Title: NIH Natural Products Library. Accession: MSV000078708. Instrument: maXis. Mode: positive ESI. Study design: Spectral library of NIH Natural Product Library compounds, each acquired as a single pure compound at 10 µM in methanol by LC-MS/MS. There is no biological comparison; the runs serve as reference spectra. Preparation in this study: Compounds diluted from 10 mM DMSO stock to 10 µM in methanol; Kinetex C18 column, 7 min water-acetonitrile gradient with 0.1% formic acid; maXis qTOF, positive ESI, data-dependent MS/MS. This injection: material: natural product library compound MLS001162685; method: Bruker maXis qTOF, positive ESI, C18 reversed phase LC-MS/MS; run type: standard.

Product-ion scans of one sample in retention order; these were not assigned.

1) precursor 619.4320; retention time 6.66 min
No. | m/z (Th) | relative abundance
1 | 619.4385 | 100
2 | 240.9606 | 29
3 | 409.1455 | 7
4 | 537.4019 | 7
5 | 242.9573 | 6
6 | 241.9574 | 4
7 | 413.9905 | 4
8 | 403.1408 | 4
9 | 437.2296 | 4
10 | 582.2083 | 4
11 | 180.9479 | 4
12 | 222.9496 | 4
13 | 568.0516 | 4
14 | 284.9536 | 4
15 | 577.3376 | 4
16 | 241.9807 | 4
17 | 271.0305 | 4
18 | 326.1893 | 4

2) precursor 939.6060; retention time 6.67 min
No. | m/z (Th) | relative abundance
1 | 425.2151 | 100
2 | 537.3980 | 53
3 | 365.1958 | 30
4 | 538.3977 | 29
5 | 426.2224 | 22
6 | 539.3883 | 18
7 | 366.2156 | 12
8 | 158.9616 | 10
9 | 574.0204 | 10
10 | 243.9507 | 10
11 | 160.0853 | 10
12 | 735.5689 | 9
13 | 185.1133 | 9
14 | 354.1814 | 9
15 | 309.1284 | 9
16 | 427.2243 | 9
17 | 183.0906 | 9
18 | 424.2748 | 9

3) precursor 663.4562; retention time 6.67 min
No. | m/z (Th) | relative abundance
1 | 663.4604 | 100
2 | 491.2864 | 41
3 | 622.3328 | 34
4 | 221.8981 | 27
5 | 241.9590 | 26
6 | 496.2441 | 26
7 | 537.4110 | 26
8 | 516.4187 | 25
9 | 627.6816 | 24
10 | 301.0943 | 23
11 | 388.2160 | 23
12 | 141.0386 | 22
13 | 194.9569 | 22
14 | 322.8763 | 21
15 | 552.3278 | 21
16 | 262.1302 | 21
17 | 566.0658 | 20
18 | 143.0191 | 19

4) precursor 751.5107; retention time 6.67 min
No. | m/z (Th) | relative abundance
1 | 751.5192 | 100
2 | 163.0147 | 15
3 | 749.4851 | 15
4 | 506.3103 | 12
5 | 709.3569 | 12
6 | 538.4014 | 12
7 | 432.8033 | 12
8 | 299.8075 | 11
9 | 254.2789 | 10
10 | 537.3882 | 10
11 | 580.3416 | 10
12 | 168.0953 | 10
13 | 226.9549 | 9
14 | 577.3058 | 9
15 | 241.1053 | 9
16 | 583.2267 | 8
17 | 270.8864 | 8
18 | 339.2472 | 8

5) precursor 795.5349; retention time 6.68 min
No. | m/z (Th) | relative abundance
1 | 537.4040 | 100
2 | 172.1057 | 53
3 | 538.3945 | 51
4 | 452.2838 | 44
5 | 731.2676 | 41
6 | 278.1642 | 39
7 | 278.1244 | 35
8 | 279.1609 | 35
9 | 649.0475 | 35
10 | 281.1430 | 34
11 | 417.7815 | 34
12 | 287.9651 | 34
13 | 503.1713 | 32
14 | 184.8968 | 31
15 | 585.8300 | 31
16 | 605.9481 | 28
17 | 724.9681 | 28
18 | 312.8734 | 28

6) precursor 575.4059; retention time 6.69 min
No. | m/z (Th) | relative abundance
1 | 575.4140 | 100
2 | 393.2101 | 8
3 | 391.0253 | 5
4 | 222.9400 | 4
5 | 188.0413 | 4
6 | 568.0327 | 4
7 | 240.9637 | 3
8 | 548.9979 | 3
9 | 404.1325 | 3
10 | 463.3088 | 3
11 | 573.5152 | 3
12 | 411.1527 | 3
13 | 466.2265 | 3
14 | 110.9254 | 3
15 | 409.1320 | 3
16 | 253.8824 | 3
17 | 242.9477 | 3
18 | 281.0363 | 3

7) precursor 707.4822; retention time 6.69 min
No. | m/z (Th) | relative abundance
1 | 707.4925 | 100
2 | 538.4006 | 16
3 | 582.8665 | 13
4 | 537.3808 | 11
5 | 645.2402 | 11
6 | 478.1630 | 11
7 | 175.9549 | 10
8 | 584.9393 | 9
9 | 415.6526 | 9
10 | 508.9606 | 9
11 | 297.1049 | 9
12 | 388.9694 | 9
13 | 622.8940 | 9
14 | 163.9079 | 8
15 | 318.1303 | 8
16 | 468.9853 | 8
17 | 502.0069 | 8
18 | 661.4625 | 8

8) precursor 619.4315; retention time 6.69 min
No. | m/z (Th) | relative abundance
1 | 577.3444 | 100
2 | 619.4365 | 88
3 | 242.9559 | 62
4 | 188.9677 | 46
5 | 224.9504 | 36
6 | 499.3615 | 36
7 | 180.9447 | 35
8 | 538.4307 | 35
9 | 403.1369 | 34
10 | 178.7991 | 33
11 | 568.6211 | 33
12 | 356.1770 | 31
13 | 587.5560 | 31
14 | 409.1330 | 30
15 | 540.4092 | 30
16 | 162.9461 | 30
17 | 243.9818 | 30
18 | 385.1868 | 30

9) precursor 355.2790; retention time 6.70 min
No. | m/z (Th) | relative abundance
1 | 355.2769 | 100
2 | 338.3278 | 35
3 | 314.1280 | 34
4 | 122.1001 | 32
5 | 140.0617 | 31
6 | 193.1603 | 31
7 | 167.9509 | 29
8 | 336.1312 | 27
9 | 129.9869 | 20
10 | 292.2824 | 5

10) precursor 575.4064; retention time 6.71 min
No. | m/z (Th) | relative abundance
1 | 122.0976 | 100
2 | 517.3408 | 84
3 | 170.9403 | 75
4 | 216.9360 | 71
5 | 150.9374 | 69
6 | 331.8167 | 68
7 | 390.9258 | 63
8 | 240.9627 | 59
9 | 264.9536 | 57
10 | 357.1573 | 57
11 | 426.1742 | 57
12 | 281.3061 | 56
13 | 409.1485 | 56
14 | 427.3172 | 56
15 | 467.1801 | 56
16 | 274.8046 | 53
17 | 371.1639 | 53
18 | 382.8376 | 53

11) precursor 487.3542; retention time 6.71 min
No. | m/z (Th) | relative abundance
1 | 487.3612 | 100
2 | 484.4934 | 12
3 | 279.9291 | 11
4 | 367.2059 | 10
5 | 383.1691 | 10
6 | 409.1888 | 9
7 | 365.1493 | 9
8 | 372.1884 | 9
9 | 235.9378 | 8
10 | 280.0423 | 8
11 | 470.9475 | 8
12 | 255.9633 | 7
13 | 199.1416 | 7
14 | 213.2610 | 7
15 | 245.2389 | 7
16 | 395.1873 | 7
17 | 411.7372 | 7
18 | 373.1105 | 6

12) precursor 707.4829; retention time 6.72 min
No. | m/z (Th) | relative abundance
1 | 707.4913 | 100
2 | 622.6891 | 14
3 | 656.0369 | 12
4 | 451.9063 | 11
5 | 210.0816 | 10
6 | 509.8759 | 10
7 | 204.0786 | 10
8 | 537.3495 | 10
9 | 283.0345 | 10
10 | 418.7006 | 9
11 | 514.8450 | 9
12 | 357.2476 | 8
13 | 458.7694 | 8
14 | 538.4128 | 8
15 | 698.5095 | 8
16 | 226.9514 | 8
17 | 320.9046 | 8
18 | 539.4276 | 8

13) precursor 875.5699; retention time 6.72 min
No. | m/z (Th) | relative abundance
1 | 537.3961 | 100
2 | 361.1803 | 65
3 | 538.3875 | 43
4 | 538.3993 | 42
5 | 362.1850 | 27
6 | 173.0153 | 24
7 | 331.1065 | 22
8 | 367.1906 | 22
9 | 226.9454 | 21
10 | 363.2421 | 20
11 | 362.1588 | 19
12 | 364.1079 | 19
13 | 331.0522 | 19
14 | 458.1472 | 19
15 | 538.5035 | 19
16 | 173.0572 | 17
17 | 212.1116 | 17
18 | 468.7990 | 17

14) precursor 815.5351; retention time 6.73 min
No. | m/z (Th) | relative abundance
1 | 537.3905 | 100
2 | 538.3953 | 51
3 | 537.2941 | 32
4 | 207.1322 | 31
5 | 300.8900 | 27
6 | 576.2675 | 27
7 | 292.9235 | 24
8 | 300.0930 | 24
9 | 311.1256 | 23
10 | 471.1635 | 23
11 | 123.9454 | 22
12 | 253.8850 | 22
13 | 293.2097 | 22
14 | 301.1406 | 21
15 | 687.0633 | 21
16 | 775.5829 | 21
17 | 552.5373 | 21
18 | 565.1417 | 20

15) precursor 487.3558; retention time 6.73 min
No. | m/z (Th) | relative abundance
1 | 487.3594 | 100
2 | 306.1705 | 8
3 | 305.1638 | 7
4 | 266.8713 | 7
5 | 207.8773 | 6
6 | 351.8132 | 5
7 | 405.0639 | 5
8 | 207.2265 | 5
9 | 231.1289 | 5
10 | 123.0759 | 5
11 | 133.0311 | 5
12 | 161.0557 | 5
13 | 461.3039 | 5
14 | 366.7555 | 5
15 | 446.1825 | 5
16 | 190.8678 | 4
17 | 401.1519 | 4
18 | 299.0660 | 4

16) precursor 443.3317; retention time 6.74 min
No. | m/z (Th) | relative abundance
1 | 443.3340 | 100
2 | 174.8919 | 13
3 | 313.2245 | 13
4 | 280.8785 | 13
5 | 212.9730 | 12
6 | 309.3338 | 11
7 | 341.2506 | 10
8 | 374.9614 | 10
9 | 253.8244 | 10
10 | 418.3788 | 10
11 | 376.1803 | 9
12 | 261.1345 | 9
13 | 213.9268 | 7
14 | 158.0640 | 7
15 | 365.1487 | 7
16 | 419.7391 | 7
17 | 296.1030 | 6
18 | 197.9467 | 6

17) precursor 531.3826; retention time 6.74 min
No. | m/z (Th) | relative abundance
1 | 531.3882 | 100
2 | 482.3814 | 25
3 | 143.0171 | 24
4 | 484.3657 | 24
5 | 312.3023 | 23
6 | 296.0277 | 23
7 | 436.8775 | 21
8 | 116.0215 | 20
9 | 519.1751 | 20
10 | 358.2296 | 19
11 | 444.8004 | 18
12 | 343.2610 | 17
13 | 311.2902 | 16
14 | 507.3212 | 16
15 | 486.5320 | 16
16 | 403.1841 | 15
17 | 320.8614 | 15
18 | 280.3522 | 14

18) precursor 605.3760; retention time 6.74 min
No. | m/z (Th) | relative abundance
1 | 537.3899 | 100
2 | 369.2066 | 40
3 | 371.1634 | 38
4 | 250.1781 | 36
5 | 556.3090 | 35
6 | 155.1075 | 35
7 | 385.1815 | 35
8 | 539.3984 | 35
9 | 402.1371 | 34
10 | 538.3914 | 33
11 | 603.3912 | 33
12 | 397.2350 | 32
13 | 232.9502 | 32
14 | 534.2805 | 30
15 | 428.8072 | 28
16 | 587.6793 | 27
17 | 489.3501 | 24
18 | 237.1068 | 23

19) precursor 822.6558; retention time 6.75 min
No. | m/z (Th) | relative abundance
1 | 537.3954 | 100
2 | 538.3998 | 35
3 | 350.8395 | 15
4 | 427.1314 | 15
5 | 242.8569 | 14
6 | 226.9541 | 12
7 | 539.3206 | 12
8 | 347.1549 | 11
9 | 309.2183 | 11
10 | 390.6538 | 11
11 | 312.3727 | 10
12 | 305.2201 | 10
13 | 357.1606 | 10
14 | 647.5554 | 10
15 | 288.9207 | 10
16 | 501.5548 | 10
17 | 450.8951 | 9
18 | 611.3079 | 9

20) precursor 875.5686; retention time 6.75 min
No. | m/z (Th) | relative abundance
1 | 537.3983 | 100
2 | 538.3947 | 91
3 | 539.4100 | 43
4 | 359.2663 | 41
5 | 361.1928 | 39
6 | 362.2640 | 39
7 | 361.2722 | 35
8 | 374.2180 | 33
9 | 228.8955 | 32
10 | 246.8713 | 31
11 | 370.1977 | 31
12 | 313.8624 | 30
13 | 120.9872 | 29
14 | 382.8219 | 29
15 | 537.7440 | 29
16 | 216.9269 | 28
17 | 469.1906 | 28
18 | 376.8214 | 28

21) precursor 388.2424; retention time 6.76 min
No. | m/z (Th) | relative abundance
1 | 148.1124 | 100
2 | 388.2480 | 89
3 | 276.1188 | 85
4 | 177.1127 | 80
5 | 149.0191 | 61
6 | 212.1302 | 59
7 | 167.1004 | 52
8 | 277.1237 | 52
9 | 294.8444 | 51
10 | 149.0920 | 47
11 | 125.0624 | 45
12 | 133.0887 | 43
13 | 194.1181 | 43
14 | 309.3517 | 43
15 | 122.1042 | 41
16 | 150.0998 | 40
17 | 149.1358 | 38
18 | 328.2227 | 38

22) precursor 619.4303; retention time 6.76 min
No. | m/z (Th) | relative abundance
1 | 240.9629 | 100
2 | 242.9638 | 69
3 | 241.9585 | 66
4 | 537.3942 | 62
5 | 222.9514 | 55
6 | 104.1399 | 54
7 | 432.4796 | 54
8 | 617.4484 | 52
9 | 164.9897 | 51
10 | 216.1832 | 48
11 | 579.3466 | 47
12 | 331.0956 | 46
13 | 411.1599 | 46
14 | 223.9987 | 45
15 | 194.9148 | 43
16 | 403.1600 | 43
17 | 581.3094 | 43
18 | 165.9241 | 42

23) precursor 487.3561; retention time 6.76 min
No. | m/z (Th) | relative abundance
1 | 487.3597 | 100
2 | 333.2140 | 38
3 | 165.0894 | 30
4 | 272.1123 | 23
5 | 305.1548 | 23
6 | 485.3656 | 22
7 | 264.8661 | 21
8 | 445.2923 | 20
9 | 360.2369 | 20
10 | 391.9969 | 19
11 | 329.2296 | 18
12 | 365.1568 | 18
13 | 307.1677 | 17
14 | 484.7431 | 13
15 | 388.2309 | 12
16 | 480.7812 | 12
17 | 163.8616 | 5

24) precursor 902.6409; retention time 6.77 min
No. | m/z (Th) | relative abundance
1 | 388.2455 | 100
2 | 537.3939 | 40
3 | 389.2503 | 25
4 | 538.4051 | 13
5 | 385.1810 | 13
6 | 276.1184 | 11
7 | 176.1112 | 8
8 | 387.1835 | 8
9 | 328.2262 | 8
10 | 369.2147 | 6
11 | 539.3983 | 6
12 | 107.0893 | 5
13 | 473.4342 | 5
14 | 121.1012 | 4
15 | 391.3003 | 4
16 | 179.8248 | 4
17 | 236.8895 | 4
18 | 388.2986 | 4

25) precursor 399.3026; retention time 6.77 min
No. | m/z (Th) | relative abundance
1 | 107.9623 | 100
2 | 175.0369 | 98
3 | 146.0986 | 96
4 | 338.3490 | 87
5 | 288.1233 | 71
6 | 375.1508 | 69
7 | 318.6624 | 56
8 | 217.1089 | 49
9 | 283.2723 | 45
10 | 360.1425 | 35

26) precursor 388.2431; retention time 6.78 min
No. | m/z (Th) | relative abundance
1 | 276.1169 | 100
2 | 296.3359 | 84
3 | 111.0428 | 65
4 | 272.8289 | 55
5 | 388.2457 | 55
6 | 194.1309 | 54
7 | 131.0829 | 53
8 | 176.1065 | 47
9 | 216.0929 | 44
10 | 221.0657 | 42
11 | 311.3227 | 41
12 | 134.0643 | 38
13 | 227.1977 | 37
14 | 288.9655 | 37
15 | 211.9438 | 35
16 | 298.3445 | 35
17 | 385.2920 | 35
18 | 122.0956 | 33

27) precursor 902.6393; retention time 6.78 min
No. | m/z (Th) | relative abundance
1 | 388.2473 | 100
2 | 537.3986 | 36
3 | 389.2494 | 31
4 | 385.1887 | 20
5 | 276.1196 | 14
6 | 277.1161 | 12
7 | 328.2292 | 12
8 | 251.2348 | 10
9 | 283.0148 | 10
10 | 359.2786 | 9
11 | 295.8573 | 9
12 | 226.9564 | 9
13 | 194.1159 | 8
14 | 390.2525 | 8
15 | 643.0778 | 8
16 | 619.0302 | 8
17 | 538.4043 | 8
18 | 320.3206 | 8

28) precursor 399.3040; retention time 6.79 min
No. | m/z (Th) | relative abundance
1 | 399.3089 | 100
2 | 283.2702 | 18
3 | 242.8886 | 16
4 | 275.1581 | 15
5 | 379.2604 | 13
6 | 175.0109 | 13
7 | 186.9592 | 11
8 | 248.0963 | 10
9 | 281.2731 | 10
10 | 284.2651 | 10
11 | 130.0141 | 10
12 | 310.3086 | 10
13 | 156.8033 | 9
14 | 283.1622 | 9
15 | 293.0023 | 8
16 | 397.4384 | 4
17 | 283.8492 | 1

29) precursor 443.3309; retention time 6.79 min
No. | m/z (Th) | relative abundance
1 | 443.3279 | 100
2 | 355.2008 | 46
3 | 384.1404 | 46
4 | 397.1052 | 46
5 | 386.1852 | 36
6 | 425.2673 | 35
7 | 328.1620 | 32
8 | 406.9821 | 29
9 | 390.2616 | 26
10 | 441.2702 | 26
11 | 147.0627 | 25
12 | 325.2804 | 22
13 | 437.7986 | 16
14 | 441.2242 | 11
15 | 111.9107 | 4

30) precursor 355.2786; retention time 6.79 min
No. | m/z (Th) | relative abundance
1 | 355.2752 | 100
2 | 156.1063 | 29
3 | 209.0590 | 29
4 | 309.3347 | 28
5 | 97.0467 | 24
6 | 254.1455 | 23
7 | 155.1082 | 22
8 | 177.1898 | 22
9 | 254.9966 | 22
10 | 150.0830 | 21
11 | 107.9666 | 20
12 | 131.0829 | 20
13 | 174.8819 | 20
14 | 211.0205 | 15
15 | 325.7544 | 14
16 | 353.2043 | 13

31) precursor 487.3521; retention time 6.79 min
No. | m/z (Th) | relative abundance
1 | 246.0409 | 100
2 | 170.9509 | 89
3 | 377.1780 | 85
4 | 485.1033 | 85
5 | 398.1768 | 83
6 | 414.3063 | 83
7 | 156.0764 | 81
8 | 227.1167 | 81
9 | 347.8979 | 81
10 | 176.1026 | 79
11 | 419.1615 | 77
12 | 482.2625 | 74
13 | 273.0065 | 66
14 | 273.1776 | 64
15 | 222.9428 | 62
16 | 128.8750 | 57
17 | 322.8297 | 57
18 | 364.1844 | 55

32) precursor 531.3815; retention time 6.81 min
No. | m/z (Th) | relative abundance
1 | 531.3887 | 100
2 | 234.9992 | 5
3 | 234.9579 | 5
4 | 143.0119 | 5
5 | 392.4628 | 5
6 | 194.9541 | 5
7 | 115.0208 | 5
8 | 457.1220 | 5
9 | 518.5466 | 4
10 | 194.8957 | 4
11 | 289.8358 | 4
12 | 390.2578 | 4
13 | 487.0913 | 4
14 | 489.2988 | 4
15 | 529.3876 | 4
16 | 517.0793 | 4
17 | 302.7058 | 4
18 | 401.1651 | 4

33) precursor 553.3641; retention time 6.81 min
No. | m/z (Th) | relative abundance
1 | 311.1999 | 100
2 | 171.0369 | 94
3 | 313.1762 | 94
4 | 342.9377 | 92
5 | 551.3616 | 90
6 | 550.6312 | 88
7 | 482.2539 | 87
8 | 226.9579 | 83
9 | 488.0977 | 79
10 | 216.1368 | 73
11 | 155.9820 | 71
12 | 385.2140 | 63
13 | 493.3310 | 62
14 | 107.9667 | 58
15 | 296.7482 | 58
16 | 417.2487 | 58
17 | 433.3127 | 58
18 | 506.3685 | 54

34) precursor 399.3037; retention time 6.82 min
No. | m/z (Th) | relative abundance
1 | 399.3090 | 100
2 | 194.8846 | 44
3 | 283.2628 | 36
4 | 292.0527 | 34
5 | 307.8664 | 21
6 | 288.7086 | 20
7 | 340.4029 | 8
8 | 339.2619 | 7

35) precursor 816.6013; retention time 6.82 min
No. | m/z (Th) | relative abundance
1 | 537.3954 | 100
2 | 538.3964 | 48
3 | 539.3942 | 26
4 | 539.4015 | 24
5 | 299.9315 | 20
6 | 639.0416 | 19
7 | 798.3187 | 19
8 | 371.1569 | 18
9 | 305.1693 | 18
10 | 297.9563 | 18
11 | 218.0430 | 17
12 | 355.8239 | 16
13 | 527.1022 | 16
14 | 737.5134 | 15
15 | 537.4479 | 15
16 | 410.7491 | 14
17 | 409.7171 | 14
18 | 537.3043 | 14

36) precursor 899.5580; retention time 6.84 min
No. | m/z (Th) | relative abundance
1 | 537.3914 | 100
2 | 385.1864 | 80
3 | 539.3934 | 65
4 | 280.8292 | 51
5 | 161.0182 | 46
6 | 129.9890 | 42
7 | 405.1370 | 41
8 | 294.1650 | 38
9 | 743.3563 | 35
10 | 226.9473 | 34
11 | 230.9449 | 34
12 | 538.4410 | 34
13 | 387.1928 | 33
14 | 422.8858 | 33
15 | 388.3411 | 32
16 | 164.9336 | 31
17 | 537.2623 | 31
18 | 562.3777 | 31

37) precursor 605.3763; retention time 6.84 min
No. | m/z (Th) | relative abundance
1 | 537.3903 | 100
2 | 314.7065 | 49
3 | 603.3976 | 48
4 | 538.4092 | 46
5 | 314.8512 | 43
6 | 116.0240 | 41
7 | 129.9818 | 41
8 | 538.3917 | 38
9 | 310.3295 | 36
10 | 602.3959 | 33
11 | 602.4643 | 33
12 | 490.3027 | 32
13 | 605.3827 | 31
14 | 250.9729 | 30
15 | 489.1796 | 30
16 | 537.4328 | 28
17 | 539.3917 | 28
18 | 184.8858 | 27

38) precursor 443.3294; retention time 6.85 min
No. | m/z (Th) | relative abundance
1 | 443.3355 | 100
2 | 138.0924 | 6
3 | 396.7682 | 6
4 | 142.0639 | 6
5 | 283.9264 | 5
6 | 389.3579 | 5
7 | 381.6752 | 4
8 | 395.1801 | 4
9 | 105.0663 | 4
10 | 249.1414 | 4
11 | 244.0750 | 4
12 | 341.2406 | 4
13 | 331.0491 | 3
14 | 116.9348 | 3
15 | 323.2913 | 3
16 | 412.7926 | 3
17 | 395.7104 | 3
18 | 339.9771 | 3

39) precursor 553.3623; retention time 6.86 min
No. | m/z (Th) | relative abundance
1 | 551.3423 | 100
2 | 199.0718 | 52
3 | 247.0942 | 49
4 | 409.3586 | 34
5 | 336.8649 | 33
6 | 234.9915 | 32
7 | 551.3704 | 32
8 | 309.8566 | 31
9 | 431.2437 | 30
10 | 373.1611 | 26
11 | 550.6217 | 22
12 | 551.6310 | 19
13 | 545.7149 | 14
14 | 426.9230 | 5

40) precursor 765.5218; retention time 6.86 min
No. | m/z (Th) | relative abundance
1 | 765.5221 | 100
2 | 537.3937 | 40
3 | 538.4103 | 37
4 | 118.9732 | 19
5 | 253.1249 | 18
6 | 584.0104 | 16
7 | 705.4343 | 16
8 | 158.9641 | 16
9 | 445.7342 | 15
10 | 330.0866 | 14
11 | 391.9070 | 14
12 | 384.9328 | 14
13 | 537.7288 | 14
14 | 153.1242 | 14
15 | 467.5079 | 14
16 | 693.4550 | 14
17 | 654.8508 | 13
18 | 249.1477 | 12

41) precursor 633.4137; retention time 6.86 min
No. | m/z (Th) | relative abundance
1 | 633.4230 | 100
2 | 502.6713 | 78
3 | 537.8580 | 74
4 | 571.6913 | 71
5 | 371.1722 | 68
6 | 188.0630 | 67
7 | 331.1216 | 67
8 | 499.3613 | 62
9 | 267.1681 | 58
10 | 288.1272 | 58
11 | 140.9629 | 54
12 | 385.1584 | 54
13 | 229.2001 | 53
14 | 381.3020 | 53
15 | 184.8940 | 51
16 | 537.3774 | 51
17 | 295.0158 | 49
18 | 381.2359 | 49

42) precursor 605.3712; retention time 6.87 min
No. | m/z (Th) | relative abundance
1 | 537.3981 | 100
2 | 538.4055 | 76
3 | 603.4519 | 25
4 | 250.9605 | 24
5 | 260.9488 | 24
6 | 235.1288 | 22
7 | 409.1774 | 18
8 | 142.9382 | 18
9 | 537.5211 | 18
10 | 602.4598 | 18
11 | 427.2109 | 16
12 | 539.4008 | 16
13 | 320.3706 | 16
14 | 245.0118 | 15
15 | 321.6615 | 15
16 | 537.3365 | 14
17 | 603.3884 | 14
18 | 437.2076 | 12

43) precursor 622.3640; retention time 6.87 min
No. | m/z (Th) | relative abundance
1 | 537.3971 | 100
2 | 619.4067 | 25
3 | 579.3365 | 24
4 | 293.1557 | 20
5 | 242.9619 | 18
6 | 236.9298 | 18
7 | 95.0105 | 18
8 | 176.0736 | 18
9 | 170.9328 | 17
10 | 580.3157 | 17
11 | 538.4031 | 16
12 | 226.9578 | 15
13 | 240.9630 | 15
14 | 279.0478 | 15
15 | 409.1452 | 15
16 | 461.2632 | 15
17 | 578.3328 | 15
18 | 610.7440 | 15

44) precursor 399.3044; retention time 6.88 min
No. | m/z (Th) | relative abundance
1 | 171.0060 | 100
2 | 295.7792 | 85
3 | 271.1227 | 83
4 | 288.0162 | 81
5 | 340.1282 | 78
6 | 275.1521 | 76
7 | 311.2917 | 76
8 | 299.1673 | 74
9 | 184.8953 | 65
10 | 127.0292 | 63
11 | 329.2019 | 61
12 | 397.4353 | 57
13 | 223.2525 | 56
14 | 305.7578 | 56
15 | 261.1294 | 52
16 | 217.7554 | 48
17 | 384.3792 | 48
18 | 395.9052 | 48

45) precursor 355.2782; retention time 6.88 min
No. | m/z (Th) | relative abundance
1 | 355.2822 | 100
2 | 143.9635 | 47
3 | 180.9428 | 47
4 | 136.1234 | 34
5 | 183.1718 | 29
6 | 210.0419 | 23
7 | 316.1424 | 23
8 | 212.1732 | 11

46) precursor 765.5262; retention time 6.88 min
No. | m/z (Th) | relative abundance
1 | 765.5217 | 100
2 | 538.3946 | 41
3 | 249.1629 | 36
4 | 529.3079 | 36
5 | 143.8250 | 31
6 | 577.3499 | 30
7 | 645.4636 | 30
8 | 509.1500 | 26
9 | 537.4074 | 26
10 | 225.1210 | 25
11 | 248.1250 | 25
12 | 252.9829 | 24
13 | 316.7372 | 24
14 | 539.8919 | 24
15 | 125.9369 | 23
16 | 371.1493 | 23
17 | 539.4019 | 23
18 | 702.0838 | 23

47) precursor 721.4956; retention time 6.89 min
No. | m/z (Th) | relative abundance
1 | 184.8898 | 100
2 | 538.3992 | 70
3 | 115.0743 | 60
4 | 678.3397 | 59
5 | 185.0703 | 52
6 | 451.8064 | 49
7 | 223.9727 | 47
8 | 209.0767 | 46
9 | 188.0989 | 45
10 | 525.2761 | 45
11 | 525.3005 | 44
12 | 639.0377 | 44
13 | 719.5189 | 44
14 | 647.4068 | 43
15 | 226.9463 | 42
16 | 374.3046 | 41
17 | 468.8697 | 41
18 | 510.3722 | 41

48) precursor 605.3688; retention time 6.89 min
No. | m/z (Th) | relative abundance
1 | 537.3957 | 100
2 | 538.4023 | 95
3 | 540.3961 | 46
4 | 226.1075 | 39
5 | 386.1919 | 37
6 | 224.0383 | 36
7 | 603.5170 | 35
8 | 438.9872 | 33
9 | 196.1289 | 32
10 | 311.2988 | 31
11 | 523.2809 | 29
12 | 186.8970 | 27
13 | 345.1163 | 27
14 | 288.8342 | 24
15 | 602.4219 | 24
16 | 537.4529 | 22
17 | 603.3162 | 22
18 | 227.0032 | 20

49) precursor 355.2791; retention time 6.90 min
No. | m/z (Th) | relative abundance
1 | 110.1073 | 100
2 | 195.1765 | 82
3 | 133.0661 | 79
4 | 201.9437 | 63
5 | 310.1616 | 61
6 | 309.8883 | 9

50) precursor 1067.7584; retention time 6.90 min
No. | m/z (Th) | relative abundance
1 | 553.3697 | 100
2 | 314.1845 | 27
3 | 537.3860 | 22
4 | 555.3508 | 21
5 | 554.3624 | 18
6 | 332.9278 | 17
7 | 551.4069 | 17
8 | 556.3861 | 16
9 | 554.4166 | 14
10 | 327.9315 | 14
11 | 313.1760 | 14
12 | 553.2919 | 14
13 | 203.9056 | 13
14 | 385.1751 | 13
15 | 470.1412 | 13
16 | 143.0144 | 13
17 | 377.8743 | 12
18 | 135.0085 | 12

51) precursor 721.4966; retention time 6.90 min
No. | m/z (Th) | relative abundance
1 | 658.3701 | 100
2 | 351.0011 | 93
3 | 202.1615 | 91
4 | 538.3960 | 89
5 | 248.0244 | 86
6 | 700.5850 | 84
7 | 255.1620 | 80
8 | 371.1570 | 77
9 | 463.2960 | 77
10 | 574.3353 | 77
11 | 632.4528 | 77
12 | 638.2673 | 77
13 | 718.6906 | 77
14 | 619.9470 | 75
15 | 216.9335 | 73
16 | 270.9651 | 73
17 | 399.1984 | 73
18 | 373.2113 | 70

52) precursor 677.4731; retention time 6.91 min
No. | m/z (Th) | relative abundance
1 | 677.4772 | 100
2 | 537.3962 | 15
3 | 538.4003 | 14
4 | 388.1887 | 13
5 | 479.2866 | 13
6 | 425.7274 | 13
7 | 632.5329 | 12
8 | 481.2693 | 12
9 | 252.8718 | 11
10 | 619.3079 | 11
11 | 643.1489 | 11
12 | 491.2513 | 11
13 | 389.2835 | 11
14 | 493.1500 | 10
15 | 219.0051 | 10
16 | 592.3127 | 10
17 | 675.9046 | 10
18 | 395.4098 | 9

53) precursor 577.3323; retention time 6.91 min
No. | m/z (Th) | relative abundance
1 | 575.4225 | 100
2 | 240.9669 | 97
3 | 206.1084 | 50
4 | 409.1414 | 42
5 | 156.0517 | 40
6 | 242.9591 | 40
7 | 216.8573 | 37
8 | 115.0187 | 35
9 | 557.2878 | 35
10 | 168.9402 | 34
11 | 409.1736 | 34
12 | 326.3799 | 34
13 | 226.1640 | 31
14 | 519.3085 | 30
15 | 353.3916 | 30
16 | 410.1323 | 30
17 | 310.3123 | 29
18 | 222.9014 | 26

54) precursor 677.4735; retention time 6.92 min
No. | m/z (Th) | relative abundance
1 | 677.4809 | 100
2 | 538.4169 | 7
3 | 607.7867 | 7
4 | 537.3851 | 6
5 | 107.9708 | 6
6 | 538.3781 | 6
7 | 491.7939 | 6
8 | 184.8940 | 6
9 | 539.3917 | 6
10 | 472.8507 | 6
11 | 276.9572 | 6
12 | 481.2455 | 5
13 | 221.0125 | 5
14 | 675.0457 | 5
15 | 233.0247 | 5
16 | 278.0513 | 5
17 | 287.7658 | 5
18 | 231.0026 | 5

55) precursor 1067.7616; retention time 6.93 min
No. | m/z (Th) | relative abundance
1 | 553.3673 | 100
2 | 537.4013 | 49
3 | 555.3706 | 42
4 | 554.3680 | 37
5 | 556.3712 | 24
6 | 104.9623 | 22
7 | 538.3862 | 22
8 | 421.6960 | 21
9 | 429.2575 | 20
10 | 283.2762 | 19
11 | 191.0224 | 18
12 | 551.4220 | 18
13 | 187.0763 | 18
14 | 371.8858 | 18
15 | 748.8694 | 18
16 | 383.2088 | 17
17 | 553.5374 | 17
18 | 363.1901 | 16

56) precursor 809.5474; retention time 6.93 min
No. | m/z (Th) | relative abundance
1 | 809.5563 | 100
2 | 537.3781 | 24
3 | 320.8802 | 22
4 | 226.9519 | 20
5 | 538.3963 | 18
6 | 717.3358 | 18
7 | 387.2675 | 16
8 | 184.8934 | 16
9 | 599.3618 | 16
10 | 265.9528 | 15
11 | 537.3897 | 15
12 | 578.7892 | 15
13 | 644.1838 | 15
14 | 161.0310 | 14
15 | 606.9479 | 14
16 | 613.3242 | 13
17 | 803.3088 | 13
18 | 540.4322 | 13

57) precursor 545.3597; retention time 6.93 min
No. | m/z (Th) | relative abundance
1 | 329.1219 | 100
2 | 252.9698 | 93
3 | 331.1240 | 91
4 | 136.9441 | 85
5 | 335.1502 | 78
6 | 404.1245 | 78
7 | 406.1595 | 78
8 | 210.9830 | 76
9 | 293.1591 | 76
10 | 216.9892 | 72
11 | 218.9903 | 72
12 | 202.9716 | 70
13 | 226.1819 | 70
14 | 180.9532 | 67
15 | 310.2351 | 67
16 | 331.0963 | 67
17 | 414.2173 | 67
18 | 509.1670 | 67

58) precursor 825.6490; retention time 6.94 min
No. | m/z (Th) | relative abundance
1 | 538.4076 | 100
2 | 311.2542 | 71
3 | 537.4025 | 49
4 | 310.8524 | 33
5 | 307.1788 | 31
6 | 234.9610 | 30
7 | 226.9531 | 29
8 | 521.2059 | 29
9 | 321.1370 | 29
10 | 553.9802 | 28
11 | 184.8913 | 27
12 | 313.1481 | 27
13 | 495.2824 | 25
14 | 362.7578 | 25
15 | 519.0816 | 25
16 | 143.0167 | 24
17 | 385.2921 | 23
18 | 426.7833 | 23

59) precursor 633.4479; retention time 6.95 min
No. | m/z (Th) | relative abundance
1 | 633.4543 | 100
2 | 160.8317 | 6
3 | 537.3835 | 6
4 | 159.9269 | 6
5 | 587.4312 | 6
6 | 452.9576 | 5
7 | 619.0906 | 5
8 | 630.4180 | 5
9 | 423.9023 | 5
10 | 583.2563 | 5
11 | 571.3824 | 4
12 | 630.8078 | 4
13 | 510.3045 | 4
14 | 276.8251 | 4
15 | 487.3379 | 4
16 | 587.9908 | 4
17 | 437.2376 | 3
18 | 226.9579 | 3

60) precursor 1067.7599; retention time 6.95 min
No. | m/z (Th) | relative abundance
1 | 553.3669 | 100
2 | 554.3727 | 52
3 | 537.4008 | 41
4 | 556.3491 | 30
5 | 445.2350 | 27
6 | 299.9181 | 26
7 | 556.2693 | 24
8 | 555.4340 | 22
9 | 555.3698 | 21
10 | 579.2497 | 21
11 | 538.4139 | 21
12 | 552.4033 | 21
13 | 313.1872 | 20
14 | 302.7893 | 19
15 | 345.9116 | 19
16 | 435.0344 | 19
17 | 557.4716 | 19
18 | 555.2620 | 18

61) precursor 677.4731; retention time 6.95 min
No. | m/z (Th) | relative abundance
1 | 677.4804 | 100
2 | 537.3962 | 36
3 | 346.9933 | 20
4 | 673.4238 | 18
5 | 295.1188 | 16
6 | 615.3624 | 16
7 | 549.3436 | 15
8 | 539.4070 | 14
9 | 538.4014 | 14
10 | 413.3231 | 14
11 | 441.3128 | 14
12 | 167.0366 | 13
13 | 218.9885 | 13
14 | 329.1078 | 13
15 | 384.8513 | 13
16 | 675.4862 | 13
17 | 134.9439 | 12
18 | 184.8835 | 12

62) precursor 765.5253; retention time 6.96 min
No. | m/z (Th) | relative abundance
1 | 765.5345 | 100
2 | 537.3964 | 27
3 | 250.1764 | 20
4 | 538.3848 | 13
5 | 249.1700 | 13
6 | 435.7902 | 11
7 | 399.2783 | 11
8 | 442.7606 | 11
9 | 556.8844 | 11
10 | 240.9357 | 10
11 | 675.3983 | 10
12 | 329.2487 | 10
13 | 451.8189 | 10
14 | 538.4138 | 10
15 | 249.0726 | 10
16 | 401.7798 | 10
17 | 377.0936 | 9
18 | 479.3132 | 9

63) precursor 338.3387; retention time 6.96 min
No. | m/z (Th) | relative abundance
1 | 107.0856 | 100
2 | 265.2720 | 100
3 | 252.9986 | 98
4 | 216.9806 | 96
5 | 136.1210 | 93
6 | 126.9529 | 83
7 | 224.1335 | 83
8 | 150.1223 | 78
9 | 174.1302 | 76
10 | 277.2591 | 76
11 | 125.1296 | 74
12 | 135.1197 | 67
13 | 151.9322 | 37
14 | 95.0669 | 22
15 | 279.2810 | 11

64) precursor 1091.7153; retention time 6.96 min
No. | m/z (Th) | relative abundance
1 | 577.3369 | 100
2 | 409.1451 | 67
3 | 578.3439 | 44
4 | 579.3348 | 43
5 | 580.3365 | 40
6 | 410.1499 | 23
7 | 240.9662 | 15
8 | 581.3365 | 15
9 | 240.1948 | 14
10 | 538.4128 | 12
11 | 242.9537 | 11
12 | 452.8560 | 10
13 | 481.2061 | 10
14 | 488.2434 | 10
15 | 500.6972 | 10
16 | 184.8862 | 10
17 | 411.1442 | 10
18 | 313.9661 | 9

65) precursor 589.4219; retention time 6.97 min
No. | m/z (Th) | relative abundance
1 | 589.4303 | 100
2 | 587.3563 | 7
3 | 137.0560 | 7
4 | 587.2184 | 6
5 | 320.8769 | 6
6 | 425.9123 | 5
7 | 308.7542 | 5
8 | 215.1257 | 5
9 | 353.2196 | 5
10 | 184.8887 | 5
11 | 586.3940 | 5
12 | 399.3695 | 4
13 | 439.7584 | 4
14 | 555.3398 | 4
15 | 340.8292 | 4
16 | 587.4789 | 4
17 | 532.3566 | 4
18 | 572.4338 | 4

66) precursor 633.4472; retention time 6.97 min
No. | m/z (Th) | relative abundance
1 | 589.3666 | 100
2 | 537.4017 | 98
3 | 134.0828 | 94
4 | 437.2369 | 90
5 | 628.6846 | 90
6 | 438.2405 | 88
7 | 501.3829 | 88
8 | 630.9822 | 88
9 | 360.3247 | 81
10 | 522.3655 | 81
11 | 122.1001 | 77
12 | 516.1657 | 77
13 | 385.1790 | 75
14 | 403.1929 | 75
15 | 203.0710 | 73
16 | 328.1190 | 71
17 | 521.3289 | 71
18 | 158.9542 | 63

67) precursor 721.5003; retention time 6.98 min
No. | m/z (Th) | relative abundance
1 | 721.5036 | 100
2 | 147.1159 | 15
3 | 199.0944 | 15
4 | 647.7301 | 15
5 | 193.0467 | 14
6 | 523.8677 | 13
7 | 538.4355 | 13
8 | 482.3634 | 12
9 | 235.0923 | 12
10 | 529.3438 | 12
11 | 644.4620 | 12
12 | 718.9095 | 12
13 | 714.8542 | 11
14 | 471.6961 | 11
15 | 719.5079 | 11
16 | 158.9767 | 10
17 | 615.0706 | 10
18 | 719.4752 | 10

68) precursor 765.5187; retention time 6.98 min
No. | m/z (Th) | relative abundance
1 | 765.5246 | 100
2 | 763.5211 | 24
3 | 538.3925 | 19
4 | 537.4006 | 18
5 | 107.9709 | 15
6 | 453.1522 | 15
7 | 114.0984 | 14
8 | 249.1570 | 14
9 | 267.1259 | 14
10 | 539.4150 | 14
11 | 352.2403 | 14
12 | 303.9226 | 13
13 | 242.9198 | 12
14 | 741.4647 | 12
15 | 252.0938 | 12
16 | 599.7520 | 12
17 | 609.1813 | 12
18 | 313.1553 | 12

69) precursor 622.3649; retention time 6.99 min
No. | m/z (Th) | relative abundance
1 | 537.3988 | 100
2 | 242.9594 | 75
3 | 579.3203 | 58
4 | 107.9667 | 54
5 | 329.0895 | 53
6 | 538.4072 | 51
7 | 244.9466 | 49
8 | 539.4108 | 49
9 | 158.9642 | 47
10 | 125.1139 | 44
11 | 126.0976 | 44
12 | 411.1509 | 44
13 | 608.3514 | 44
14 | 268.0343 | 43
15 | 537.4444 | 42
16 | 236.9881 | 41
17 | 309.3280 | 41
18 | 98.0355 | 40

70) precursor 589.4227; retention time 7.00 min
No. | m/z (Th) | relative abundance
1 | 589.4246 | 100
2 | 568.4504 | 12
3 | 385.1986 | 11
4 | 334.2110 | 10
5 | 422.4077 | 10
6 | 178.9402 | 10
7 | 227.0750 | 9
8 | 283.0988 | 8
9 | 184.8860 | 8
10 | 442.3039 | 8
11 | 489.6954 | 8
12 | 393.2164 | 8
13 | 451.2603 | 7
14 | 541.2927 | 7
15 | 587.1944 | 7
16 | 578.5310 | 7
17 | 226.9490 | 7
18 | 330.9589 | 7

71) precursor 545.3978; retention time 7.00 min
No. | m/z (Th) | relative abundance
1 | 545.3998 | 100
2 | 233.0106 | 11
3 | 235.9598 | 7
4 | 136.9349 | 7
5 | 219.2143 | 7
6 | 178.9494 | 7
7 | 540.2567 | 7
8 | 231.0027 | 6
9 | 543.3961 | 6
10 | 154.9671 | 6
11 | 247.0349 | 6
12 | 397.3079 | 6
13 | 465.4019 | 6
14 | 199.0523 | 5
15 | 513.1406 | 5
16 | 540.1920 | 5
17 | 349.1943 | 5
18 | 439.7376 | 5

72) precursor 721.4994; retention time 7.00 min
No. | m/z (Th) | relative abundance
1 | 721.5075 | 100
2 | 494.3220 | 14
3 | 207.1012 | 12
4 | 205.0868 | 12
5 | 129.9870 | 12
6 | 483.8333 | 11
7 | 538.3801 | 11
8 | 158.9681 | 11
9 | 385.1752 | 10
10 | 324.9792 | 10
11 | 182.0205 | 9
12 | 409.1254 | 9
13 | 374.8236 | 9
14 | 515.1308 | 8
15 | 576.6122 | 8
16 | 719.5021 | 7
17 | 241.8663 | 7
18 | 339.3171 | 7

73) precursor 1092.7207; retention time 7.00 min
No. | m/z (Th) | relative abundance
1 | 577.3369 | 100
2 | 409.1536 | 65
3 | 579.3256 | 30
4 | 240.9590 | 26
5 | 578.3281 | 24
6 | 580.3280 | 19
7 | 411.1435 | 15
8 | 358.7698 | 12
9 | 494.0787 | 11
10 | 445.8858 | 10
11 | 628.0261 | 9
12 | 96.8547 | 9
13 | 226.9490 | 9
14 | 244.9559 | 9
15 | 510.9884 | 9
16 | 242.9532 | 8
17 | 330.1628 | 8
18 | 354.8674 | 8

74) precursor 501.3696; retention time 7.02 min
No. | m/z (Th) | relative abundance
1 | 433.1933 | 100
2 | 193.0471 | 98
3 | 374.3007 | 96
4 | 219.0879 | 94
5 | 414.3800 | 92
6 | 283.0221 | 90
7 | 487.7819 | 86
8 | 499.3622 | 75
9 | 384.2855 | 73
10 | 483.4705 | 73
11 | 201.1161 | 65
12 | 233.1532 | 63
13 | 220.9418 | 59
14 | 305.1502 | 59
15 | 495.0352 | 49
16 | 417.3347 | 47
17 | 197.9784 | 39
18 | 347.3865 | 37
